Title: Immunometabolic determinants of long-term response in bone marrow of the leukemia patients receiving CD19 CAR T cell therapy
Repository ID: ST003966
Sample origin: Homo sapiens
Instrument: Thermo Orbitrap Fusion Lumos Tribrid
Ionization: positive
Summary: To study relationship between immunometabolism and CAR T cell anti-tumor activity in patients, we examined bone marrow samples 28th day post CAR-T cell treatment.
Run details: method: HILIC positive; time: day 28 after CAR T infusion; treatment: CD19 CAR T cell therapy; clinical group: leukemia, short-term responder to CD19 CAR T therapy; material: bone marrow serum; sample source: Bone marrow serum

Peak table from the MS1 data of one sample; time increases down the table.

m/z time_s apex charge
335.038 560 2.9e5 -
100.076 560 2.8e5 -
463.135 560 2.7e5 -
159.076 560 2.4e5 -
676.047 560 2.4e5 -
447.158 560 1.9e5 -
102.055 560 1.7e5 -
129.066 561 7.0e5 -
255.047 561 3.0e5 -
337.050 561 2.9e5 -
353.027 561 2.2e5 -
72.081 561 2.0e5 -
205.155 561 1.8e5 -
431.043 561 1.6e5 -
229.103 561 6.3e5 1
171.096 562 4.1e5 -
304.162 563 1.3e6 -
111.055 563 1.1e6 -
83.060 563 7.7e5 -
85.076 563 2.7e5 -
313.016 563 2.4e5 -
267.059 563 2.1e5 -
469.026 563 1.8e5 1
184.073 563 1.7e5 -
355.074 563 1.5e6 -
126.136 563 1.0e6 -
215.088 563 5.8e5 -
289.981 564 1.9e5 -
294.006 564 1.7e5 -
262.140 564 4.8e5 -
202.997 564 1.8e5 -
253.044 564 1.8e5 -
290.146 564 1.7e5 -
269.100 565 1.7e5 -
320.035 565 6.4e5 -
138.027 565 5.3e5 -
106.086 565 4.8e5 -
320.022 565 2.3e5 -
175.053 565 2.0e5 -
304.027 566 1.3e6 1
263.013 566 6.1e5 -
163.108 566 5.3e5 -
323.022 566 4.3e5 1
503.024 566 2.4e5 -
586.034 566 2.3e5 -
320.005 566 1.5e5 -
360.978 567 4.9e5 -
104.992 567 2.9e5 -
138.027 568 7.2e5 -
238.067 568 2.2e5 -
370.074 569 1.5e6 -
178.288 570 2.7e5 -
166.048 570 2.0e5 -
310.062 570 1.7e5 -
80.131 571 6.7e5 -
223.999 571 3.2e5 -
427.095 571 3.0e5 -
82.997 571 1.8e5 -
275.025 571 7.5e5 -
74.096 571 7.1e5 -
160.046 571 6.5e5 -
110.071 571 6.1e5 -
125.028 571 4.7e5 -
240.012 571 3.1e5 -
411.008 571 2.7e5 -
267.999 571 2.0e5 -
143.019 571 1.8e5 -
267.038 572 1.4e6 -
279.050 572 7.0e5 -
369.034 572 6.9e5 -
327.007 572 4.6e5 1
322.003 572 4.0e5 -
143.038 572 2.8e5 -
305.004 572 2.8e5 1
408.048 572 2.7e5 -
371.032 572 2.1e5 -
225.072 572 1.9e5 -
348.039 572 1.7e5 -
304.993 572 1.5e5 -
202.056 572 1.5e6 1
268.034 572 1.3e6 -
138.027 572 8.8e5 -
307.013 572 8.1e5 -
247.004 572 5.2e5 -
285.008 572 2.7e5 -
405.989 572 1.6e5 -
227.022 572 1.6e5 -
203.007 573 1.1e6 1
244.032 573 7.2e5 1
226.021 573 5.3e5 -
225.009 573 2.8e5 -
349.001 573 2.3e5 -
154.977 573 2.0e5 -
179.991 573 1.9e5 -
368.033 574 1.6e6 -
123.040 574 1.0e6 1
370.031 574 6.8e5 -
409.010 574 6.0e5 -
266.998 574 5.7e5 -
303.992 574 4.0e5 -
